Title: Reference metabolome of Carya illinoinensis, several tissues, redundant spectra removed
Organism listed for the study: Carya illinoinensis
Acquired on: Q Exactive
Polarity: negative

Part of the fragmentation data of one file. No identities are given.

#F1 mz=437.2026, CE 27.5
(58.005 5)
(59.012 86)
(69.033 6)
(71.012 75)
(73.028 14)
(83.013 4)
(85.028 8)
(87.008 4)
(89.023 100)
(95.013 5)
(97.028 8)
(99.007 20)
(101.023 31)
(113.023 8)
(115.039 5)
(119.034 4)
(125.023 47)
(131.034 17)
(143.034 6)
(143.107 47)
(149.045 31)
(157.123 6)
(175.040 4)
(185.117 4)
(191.055 16)
(215.127 4)
(233.066 27)
(293.088 36)

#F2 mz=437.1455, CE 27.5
(131.049 4)
(174.032 12)
(175.039 100)
(176.043 5)

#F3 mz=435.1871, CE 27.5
(59.012 100)
(71.013 5)
(85.028 3)
(99.044 3)
(101.023 3)
(165.127 3)
(185.118 7)
(207.138 3)
(209.118 7)
(225.149 5)
(227.128 41)
(228.131 3)
(269.139 8)
(272.032 2)
(287.150 100)
(288.153 9)
(435.186 36)

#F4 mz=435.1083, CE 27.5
(93.033 5)
(109.028 10)
(123.044 8)
(145.029 5)
(147.044 2)
(151.039 4)
(177.019 14)
(189.019 30)
(190.026 7)
(191.034 7)
(203.034 3)
(216.006 5)
(217.014 21)
(218.019 2)
(219.029 8)
(231.030 8)
(271.061 3)
(289.072 4)
(311.056 5)
(341.066 100)
(342.070 10)
(435.108 37)

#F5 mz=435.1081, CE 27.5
(59.012 7)
(71.012 4)
(93.033 10)
(109.028 20)
(117.033 4)
(119.049 4)
(123.044 17)
(125.023 4)
(137.023 4)
(145.029 14)
(147.044 4)
(151.039 7)
(165.018 5)
(177.018 24)
(187.039 4)
(189.018 54)
(190.026 12)
(191.034 13)
(203.035 6)
(216.006 8)
(217.014 35)
(219.029 14)
(231.029 10)
(289.071 13)
(311.055 5)
(341.066 100)
(342.070 10)
(435.108 37)

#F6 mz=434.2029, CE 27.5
(59.012 24)
(60.016 3)
(61.017 4)
(61.987 100)
(71.013 3)
(121.029 3)
(123.007 4)
(125.023 3)
(135.044 4)
(151.003 5)
(169.013 5)
(272.030 3)
(272.065 6)
(299.993 2)
(300.996 6)
(301.032 5)
(302.003 3)
(302.039 5)

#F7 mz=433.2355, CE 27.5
(59.012 5)
(78.958 72)
(96.968 6)
(152.995 100)
(171.005 2)
(279.232 2)
(299.991 7)
(300.998 5)
(433.236 12)

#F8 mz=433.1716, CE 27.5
(59.012 100)
(71.012 3)
(161.045 2)
(181.050 5)
(196.074 3)
(211.097 9)

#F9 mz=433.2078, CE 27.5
(59.012 100)
(71.012 5)
(89.023 5)
(101.023 4)
(113.023 2)
(119.049 3)
(151.003 5)
(271.061 10)
(299.991 28)
(300.998 22)

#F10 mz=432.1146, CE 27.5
(59.013 5)
(71.013 2)
(89.023 2)
(108.021 7)
(125.024 2)
(138.019 100)
(139.022 3)
(299.991 4)
(300.999 2)
(432.114 5)

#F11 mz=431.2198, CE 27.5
(59.012 3)
(78.958 53)
(96.968 6)
(150.979 2)
(152.995 100)
(171.006 4)
(431.218 5)

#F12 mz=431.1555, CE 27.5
(59.012 100)
(71.012 9)
(73.028 3)
(83.013 2)
(85.028 3)
(89.023 5)
(101.023 9)
(113.023 3)
(125.023 16)
(135.044 2)
(137.023 4)
(138.019 30)
(138.055 2)
(161.023 3)
(161.045 4)
(169.013 18)
(176.047 3)
(179.034 6)
(194.058 4)
(209.081 16)
(269.103 3)
(371.133 3)
